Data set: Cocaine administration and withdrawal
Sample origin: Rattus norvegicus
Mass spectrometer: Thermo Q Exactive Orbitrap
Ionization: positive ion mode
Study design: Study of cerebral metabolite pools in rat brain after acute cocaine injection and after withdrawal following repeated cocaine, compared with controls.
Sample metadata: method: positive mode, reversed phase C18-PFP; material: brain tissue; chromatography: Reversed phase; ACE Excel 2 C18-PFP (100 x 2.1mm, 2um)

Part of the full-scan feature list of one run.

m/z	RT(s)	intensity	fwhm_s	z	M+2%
943.2	290	6.1e4	3	-	-
983.4	290	6.0e4	4	-	-
977.9	290	5.9e4	5	-	-
828.0	290	5.5e4	3	-	-
982.3	290	5.4e4	2	-	-
164.3	290	5.1e4	4	-	-
195.2	290	4.9e4	5	-	-
890.1	290	4.5e4	3	-	-
871.8	290	4.5e4	3	-	-
86.5	290	4.4e4	9	-	-
999.2	290	4.4e4	2	-	-
219.2	290	3.9e4	2	-	-
870.8	290	3.5e4	2	-	-
247.3	290	2.7e4	4	-	-
912.6	291	1.1e5	2	-	-
985.7	291	9.1e4	3	1	-
894.7	291	7.9e4	3	1	-
994.8	291	6.6e4	3	-	-
987.5	291	5.5e4	2	-	-
837.5	291	3.1e4	4	-	-
990.9	291	8.8e4	2	-	-
937.6	291	7.5e4	3	-	-
883.0	291	6.8e4	2	-	-
910.0	291	6.1e4	3	-	-
898.4	291	6.0e4	5	-	-
940.5	291	5.2e4	2	-	-
919.1	291	4.8e4	2	-	-
206.3	291	4.6e4	4	-	-
922.5	291	3.5e4	4	-	-
730.9	291	3.0e4	3	-	-
759.9	291	9.9e4	2	-	-
960.1	291	7.6e4	3	-	-
874.7	291	4.1e4	2	-	-
194.4	291	2.7e4	4	-	-
907.0	292	5.8e4	2	-	-
949.6	292	5.6e4	4	-	-
846.5	292	4.8e4	5	-	-
784.5	292	3.4e4	3	1	-
814.7	292	3.1e4	5	-	-
789.9	292	3.0e4	3	-	-
721.3	292	2.6e4	3	-	-
790.9	292	4.0e4	2	-	-
842.0	292	3.9e4	3	-	-
184.3	292	3.1e4	2	-	-
774.4	292	3.1e4	2	-	-
821.8	292	2.9e4	2	-	-
740.0	293	6.7e4	4	-	-
803.8	293	4.4e4	2	-	-
812.6	293	3.9e4	2	-	-
921.5	293	3.7e4	2	-	-
183.1	293	3.5e4	5	-	-
911.0	293	7.8e4	3	-	-
919.9	293	3.6e4	2	-	-
263.0	294	6.7e4	4	-	-
827.0	294	6.1e4	6	-	-
374.1	294	4.6e4	3	-	-
408.8	294	4.5e4	2	-	-
407.9	294	4.0e4	3	-	-
835.9	294	2.9e4	5	-	-
935.4	294	2.9e4	3	-	-
253.0	294	9.6e4	3	-	-
265.0	294	7.7e4	3	-	-
376.0	294	7.1e4	2	-	-
364.9	294	5.0e4	2	-	-
407.1	294	4.5e4	4	-	-
292.5	294	3.9e4	5	-	-
267.0	294	3.8e4	3	-	-
964.0	294	3.6e4	5	-	-
296.1	294	2.9e4	4	-	-
403.0	294	2.7e4	2	-	-
253.2	295	8.2e4	3	-	-
404.9	295	6.7e4	3	-	-
293.8	295	4.8e4	4	-	-
296.9	295	3.5e4	4	-	-
390.3	295	3.3e4	4	-	-
262.2	295	2.9e4	4	-	-
886.4	295	4.5e4	3	-	-
888.0	295	4.0e4	3	-	-
945.1	295	2.7e4	2	-	-
976.7	296	3.7e4	4	-	-
911.5	296	3.1e4	4	-	-
995.1	296	2.9e4	2	-	-
505.5	296	5.0e4	4	-	-
500.2	297	2.8e4	3	1	-
172.2	297	2.8e4	6	-	-
890.9	297	2.8e4	3	-	-
179.3	297	8.8e4	3	-	-
299.3	297	3.7e4	3	-	-
294.1	297	3.3e4	7	-	-
467.4	298	6.2e4	3	-	-
847.1	298	4.8e4	3	-	-
473.5	298	8.9e4	3	1	-
451.2	298	5.7e4	2	1	-
498.0	298	5.0e4	3	-	-
827.3	299	3.6e4	2	-	-
250.1	299	3.2e4	3	-	-
232.1	300	4.6e4	5	-	-
967.2	300	2.9e4	4	-	-
94.2	300	2.7e4	19	-	-
326.5	300	7.7e4	2	-	-
268.9	300	3.9e4	4	-	-
215.1	300	3.7e4	9	-	-
264.0	300	3.2e4	3	-	-
300.2	301	7.2e4	3	-	-
258.0	301	5.2e4	2	-	-
241.2	301	3.5e4	3	-	-
337.2	301	2.7e4	3	-	-
195.0	301	7.2e4	6	-	-
484.0	302	3.5e4	2	1	-
271.2	302	6.1e4	3	-	-
598.8	302	3.3e4	2	-	-
248.1	302	2.7e4	3	-	-
335.2	302	9.7e4	3	-	-
234.0	302	9.7e4	3	-	-
233.3	302	4.8e4	4	-	-
218.1	302	3.7e4	13	-	-
217.0	303	1.2e5	3	-	-
239.2	303	6.9e4	3	-	-
907.7	303	4.2e4	3	-	-
373.2	303	3.8e4	3	-	-
295.2	303	3.8e4	5	-	-
563.5	303	3.7e4	4	1	23
558.3	303	3.7e4	2	1	-
390.3	303	3.3e4	3	-	-
533.5	303	3.3e4	3	-	-
94.6	303	2.9e4	6	-	-
334.0	303	9.0e4	2	-	-
389.3	303	6.4e4	2	-	-
391.2	303	5.4e4	3	1	-
339.3	303	4.9e4	3	-	-
299.2	303	4.4e4	5	-	-
378.0	303	3.0e4	3	-	-
393.2	303	2.9e4	3	-	-
310.3	304	3.6e4	4	-	-
284.1	304	9.8e4	2	-	-
368.5	304	3.4e4	2	-	-
394.3	304	2.7e4	8	-	-
519.8	305	6.8e4	2	-	-
400.4	305	5.8e4	4	-	-
525.3	305	5.5e4	3	1	26
267.2	305	4.4e4	3	-	-
454.1	305	3.8e4	2	1	-
324.2	305	3.5e4	2	-	-
545.4	305	5.8e4	4	1	-
383.6	305	2.8e4	3	-	-
503.2	305	2.7e4	6	-	-
570.2	306	8.1e4	3	1	-
426.4	306	6.0e4	2	-	-
347.2	306	5.7e4	2	-	-
539.7	306	5.2e4	5	-	-
166.1	306	5.0e4	25	-	-
523.3	306	3.2e4	2	-	-
348.2	306	3.2e4	2	-	-
221.2	306	2.8e4	15	-	-
195.9	306	9.3e4	19	-	-
327.2	306	4.4e4	5	-	-
296.1	306	3.0e4	4	-	-
412.3	306	2.8e4	11	-	-
520.8	306	2.7e4	5	-	-
245.3	306	7.4e4	3	-	-
228.4	306	6.2e4	2	-	-
251.2	306	5.6e4	6	-	-
230.1	306	4.1e4	3	-	-
276.1	306	3.6e4	9	-	-
95.1	306	3.6e4	4	-	-
388.1	306	2.7e4	10	-	-
244.1	307	7.0e4	4	-	-
621.6	307	4.9e4	3	1	-
277.1	307	4.4e4	3	-	-
216.2	307	4.1e4	13	-	-
586.3	307	2.8e4	3	-	-
167.1	307	7.8e4	17	-	-
243.1	307	6.3e4	3	-	-
328.3	307	2.7e4	7	-	-
354.2	308	1.1e5	2	1	19
359.4	308	9.3e4	2	-	-
225.1	308	6.5e4	3	-	-
265.2	308	6.1e4	3	-	-
329.9	308	3.1e4	5	-	-
179.3	308	2.8e4	9	-	-
383.1	308	6.9e4	3	-	-
259.3	308	6.2e4	2	-	-
647.1	308	6.1e4	2	1	-
428.4	308	4.6e4	3	-	-
669.3	308	4.2e4	2	1	-
236.2	308	3.8e4	4	-	-
344.1	308	3.7e4	3	-	-
595.3	308	3.7e4	6	-	-
345.2	308	3.3e4	5	-	-
575.4	308	3.3e4	6	-	-
322.3	308	2.9e4	3	-	-
413.3	308	2.7e4	5	-	-
377.3	309	4.9e4	3	-	-
213.1	309	3.8e4	8	-	-
456.0	309	3.7e4	3	-	-
668.3	309	3.5e4	5	-	-
382.3	309	3.1e4	4	-	-
590.2	309	2.9e4	2	-	-
598.1	309	2.9e4	3	-	-
237.2	309	2.8e4	9	-	-
343.1	309	4.4e4	4	-	-
471.3	309	2.9e4	4	1	-
240.1	309	2.7e4	4	-	-
331.4	309	1.0e5	3	-	-
320.1	309	5.7e4	3	-	-
297.2	309	5.5e4	5	-	-
466.2	309	4.2e4	2	-	-
285.2	309	3.1e4	6	-	-
321.2	309	2.9e4	8	-	-
625.4	309	2.8e4	3	-	-
105.0	310	1.0e5	11	-	-
235.2	310	8.5e4	3	-	-
164.3	310	4.6e4	20	-	-
223.2	310	4.5e4	18	-	-
274.2	310	4.0e4	5	-	-
387.3	310	3.0e4	3	-	-
241.2	310	2.8e4	9	-	-
192.3	310	2.7e4	6	-	-
642.2	310	7.2e4	3	1	23
191.2	310	4.9e4	10	-	-
160.3	310	4.5e4	13	-	-
119.1	310	4.2e4	9	-	-
679.7	310	3.8e4	3	1	-
440.5	310	3.4e4	2	-	-
674.2	310	2.9e4	2	1	-
341.9	311	9.2e4	2	-	-
200.2	311	5.6e4	13	-	-
533.9	311	4.3e4	3	1	-
431.4	311	4.0e4	3	-	-
249.2	311	3.2e4	4	-	-
456.5	311	3.5e4	2	-	-
231.2	311	3.1e4	9	-	-
194.2	311	2.9e4	9	-	-
457.4	311	2.8e4	2	-	-
182.1	312	4.9e4	30	-	-
298.1	312	4.8e4	4	-	-
281.2	312	4.8e4	4	-	-
220.1	312	3.2e4	19	-	-
365.2	312	2.8e4	6	-	-
256.2	312	3.3e4	16	-	-
284.0	312	1.2e5	2	-	-
319.2	312	3.2e4	3	-	-
314.1	313	7.1e4	3	-	-
262.0	313	5.8e4	4	-	-
268.3	313	4.3e4	4	-	-
329.3	313	5.4e4	6	-	-
737.6	313	4.1e4	2	-	-
461.3	314	1.1e5	2	1	-
450.1	314	9.7e4	2	-	-
451.1	314	4.8e4	2	-	-
492.0	314	4.4e4	3	-	-
445.3	314	4.3e4	2	-	-
429.3	314	4.2e4	2	-	-
478.1	314	3.3e4	3	-	-
313.1	314	1.0e5	2	-	-
289.1	314	9.4e4	2	-	-
420.1	314	6.2e4	3	-	-
389.1	314	2.9e4	5	-	-
430.4	314	2.9e4	3	-	-
446.5	314	2.7e4	4	-	-
463.2	314	6.5e4	3	-	-
278.5	314	5.8e4	3	-	-
646.2	314	4.1e4	3	1	-
392.3	314	3.5e4	3	-	-
422.1	314	3.1e4	2	-	-
301.2	315	1.1e5	4	1	-
333.4	315	7.0e4	2	-	-
616.6	315	3.2e4	3	-	-
421.1	315	2.8e4	5	-	-
419.2	315	2.7e4	4	-	-
339.3	315	1.1e5	2	-	-
299.3	315	4.6e4	3	-	-
300.2	315	4.6e4	9	-	-
273.1	315	4.3e4	7	-	-
538.2	316	3.4e4	4	-	-
494.6	316	3.3e4	4	-	-
399.3	316	4.1e4	4	-	-
358.1	316	3.0e4	7	-	-
523.6	317	2.8e4	3	-	-
401.4	317	4.2e4	4	-	-
340.2	317	3.9e4	3	-	-
522.7	317	3.9e4	2	-	-
227.2	317	2.8e4	6	-	-
200.1	318	4.8e4	7	-	-
269.0	318	3.8e4	7	-	-
619.6	318	3.3e4	3	-	-
665.5	318	3.0e4	6	-	-
234.0	318	3.8e4	6	-	-
666.3	318	3.7e4	5	-	-
402.2	318	3.3e4	4	-	-
352.3	318	2.9e4	3	-	-
670.2	318	2.8e4	9	-	-
609.4	319	3.6e4	6	-	-
264.1	319	3.2e4	4	-	-
904.8	319	3.1e4	3	-	-
260.1	319	3.0e4	4	-	-
621.6	319	2.9e4	4	-	-
714.2	319	2.9e4	9	-	-
870.2	319	2.9e4	5	-	-
638.2	319	2.8e4	10	-	-
258.1	319	2.8e4	6	-	-
256.9	319	6.2e4	5	-	-
718.3	319	4.4e4	2	-	-
252.2	319	3.4e4	3	-	-
308.2	319	3.4e4	6	-	-
396.3	319	2.8e4	5	-	-
268.2	319	2.7e4	3	-	-
101.2	320	1.1e5	30	-	-
550.7	320	1.0e5	2	-	-
305.2	320	4.0e4	4	-	-
293.2	320	3.9e4	3	-	-
357.3	320	3.7e4	5	-	-
287.1	320	3.5e4	4	-	-
193.1	320	3.2e4	4	-	-
303.2	320	3.2e4	7	-	-
662.4	320	2.8e4	4	-	-
304.1	320	9.8e4	3	-	-
295.3	320	6.8e4	4	-	-
309.2	320	5.1e4	2	-	-
312.2	320	4.0e4	3	-	-
317.3	320	3.5e4	7	-	-
610.3	320	3.2e4	7	-	-
664.4	320	2.8e4	5	-	-
577.4	320	2.7e4	6	-	-
95.9	320	8.4e4	2	-	-
405.4	320	3.2e4	3	-	-
444.2	321	5.6e4	4	-	-
237.3	321	6.8e4	3	-	-
661.3	321	6.3e4	5	-	-
542.4	321	6.0e4	2	-	-
459.8	321	4.6e4	1	-	-
532.4	321	4.0e4	3	-	-
439.5	321	3.9e4	2	-	-
550.2	321	3.3e4	3	-	-
566.9	321	3.3e4	4	-	-
253.2	321	3.2e4	8	-	-
472.3	321	2.7e4	15	-	-
541.6	321	2.7e4	4	-	-
535.3	322	1.1e5	2	1	-
245.2	322	1.1e5	2	-	-
244.2	322	1.0e5	2	-	-
254.1	322	9.7e4	2	-	-
497.3	322	8.4e4	2	-	-
564.2	322	8.3e4	2	-	-
246.2	322	7.3e4	2	-	-
255.1	322	6.1e4	3	-	-
501.3	322	5.2e4	3	-	-
537.4	322	4.9e4	4	-	-
464.4	322	4.8e4	8	-	-
471.3	322	4.7e4	4	-	-
548.1	322	4.7e4	2	-	-
500.1	322	4.6e4	3	-	-
495.2	322	4.4e4	2	-	-
470.0	322	4.2e4	2	-	-
502.4	322	3.9e4	2	-	-
491.5	322	3.6e4	5	-	-
460.9	322	3.6e4	3	-	-
517.4	322	3.1e4	5	-	-
549.3	322	2.9e4	3	-	-
228.3	322	6.9e4	2	-	-
514.4	322	2.9e4	6	-	-
476.2	322	2.9e4	7	-	-
315.5	323	3.4e4	3	-	-
194.8	323	3.3e4	4	-	-
518.6	323	2.7e4	3	-	-
494.3	324	1.0e5	5	-	-
368.2	324	5.3e4	2	-	-
302.2	324	4.7e4	2	-	-
160.3	324	3.9e4	5	-	-
516.2	324	3.4e4	4	-	-
217.1	324	3.2e4	10	-	-
690.2	324	3.2e4	5	-	-
95.5	324	3.2e4	3	-	-
373.3	324	3.1e4	2	-	-
390.3	324	3.0e4	4	-	-
879.9	324	2.7e4	5	-	-
318.2	324	6.6e4	4	-	-
316.2	324	4.3e4	4	-	-
200.1	324	3.4e4	5	-	-
299.2	324	3.2e4	6	-	-
474.3	324	3.1e4	4	-	-
319.2	324	3.0e4	4	-	-
386.3	324	2.8e4	4	-	-
714.2	325	5.5e4	3	1	-
640.4	325	5.2e4	4	-	-
680.9	325	4.3e4	3	-	-
380.2	325	3.4e4	3	-	-
674.4	325	3.0e4	3	1	-
195.1	325	3.0e4	3	-	-
505.4	325	2.7e4	4	-	-
722.4	325	4.3e4	2	-	-
723.4	325	3.9e4	2	1	-
301.1	325	3.9e4	4	-	-
323.3	325	3.7e4	3	-	-
645.5	325	3.5e4	3	-	-
766.5	325	3.0e4	2	-	-
630.4	325	2.9e4	3	-	-
719.4	325	2.8e4	2	-	-
255.2	325	2.8e4	4	-	-
679.5	325	5.8e4	3	-	-
